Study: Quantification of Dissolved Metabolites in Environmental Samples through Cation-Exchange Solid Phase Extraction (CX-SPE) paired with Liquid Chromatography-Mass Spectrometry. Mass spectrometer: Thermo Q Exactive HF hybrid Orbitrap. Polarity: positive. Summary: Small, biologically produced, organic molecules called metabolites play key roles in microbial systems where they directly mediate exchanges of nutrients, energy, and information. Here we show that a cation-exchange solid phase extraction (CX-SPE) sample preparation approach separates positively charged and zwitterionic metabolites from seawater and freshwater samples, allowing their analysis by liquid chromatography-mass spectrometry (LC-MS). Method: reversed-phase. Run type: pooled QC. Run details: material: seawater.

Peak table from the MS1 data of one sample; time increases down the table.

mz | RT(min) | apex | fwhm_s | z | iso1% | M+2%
329.040 | 6.54 | 5.5e4 | 3 | - | - | -
167.549 | 6.54 | 2.1e5 | 28 | - | - | -
175.075 | 6.55 | 6.4e4 | 5 | - | - | -
201.037 | 6.55 | 5.5e4 | 3 | - | - | -
94.546 | 6.56 | 9.5e4 | 15 | - | - | -
340.072 | 6.56 | 5.4e4 | 12 | - | - | -
273.058 | 6.56 | 5.3e4 | 3 | - | - | -
181.072 | 6.56 | 5.0e4 | 9 | - | - | -
168.050 | 6.57 | 4.6e4 | 7 | - | - | -
204.102 | 6.58 | 9.3e4 | 3 | - | - | -
200.033 | 6.58 | 8.1e4 | 174 | - | - | -
215.070 | 6.58 | 5.1e4 | 34 | - | - | -
209.100 | 6.58 | 5.1e4 | 5 | - | - | -
183.989 | 6.59 | 6.4e4 | 3 | - | - | -
330.264 | 6.59 | 6.2e4 | 3 | - | - | -
227.107 | 6.60 | 9.6e4 | 3 | - | - | -
159.081 | 6.61 | 8.3e4 | 4 | - | - | -
102.041 | 6.61 | 6.2e4 | 4 | - | - | -
189.065 | 6.61 | 5.8e4 | 8 | - | - | -
230.085 | 6.63 | 1.9e5 | 4 | - | - | -
196.059 | 6.63 | 7.1e4 | 3 | - | - | -
102.027 | 6.63 | 6.3e4 | 4 | - | - | -
382.057 | 6.64 | 5.9e4 | 14 | - | - | -
193.068 | 6.65 | 7.7e4 | 3 | - | - | -
111.021 | 6.65 | 3.2e5 | 6 | - | - | -
180.138 | 6.65 | 1.2e5 | 6 | - | - | -
210.205 | 6.65 | 1.1e5 | 45 | - | - | -
200.165 | 6.66 | 6.4e4 | 10 | - | - | -
173.165 | 6.66 | 2.2e5 | 3 | - | - | -
163.112 | 6.66 | 1.6e5 | 3 | - | - | -
176.107 | 6.67 | 8.7e4 | 5 | - | - | -
178.123 | 6.67 | 7.6e4 | 7 | - | - | -
222.533 | 6.68 | 4.9e4 | 2 | - | - | -
209.100 | 6.69 | 9.0e4 | 4 | - | - | -
194.064 | 6.71 | 1.9e5 | 4 | - | - | -
229.032 | 6.71 | 4.0e5 | 3 | 1 | 17 | -
195.533 | 6.71 | 4.8e4 | 3 | - | - | -
188.107 | 6.72 | 9.1e4 | 4 | - | - | -
198.055 | 6.72 | 4.8e4 | 4 | - | - | -
183.989 | 6.72 | 6.9e4 | 4 | - | - | -
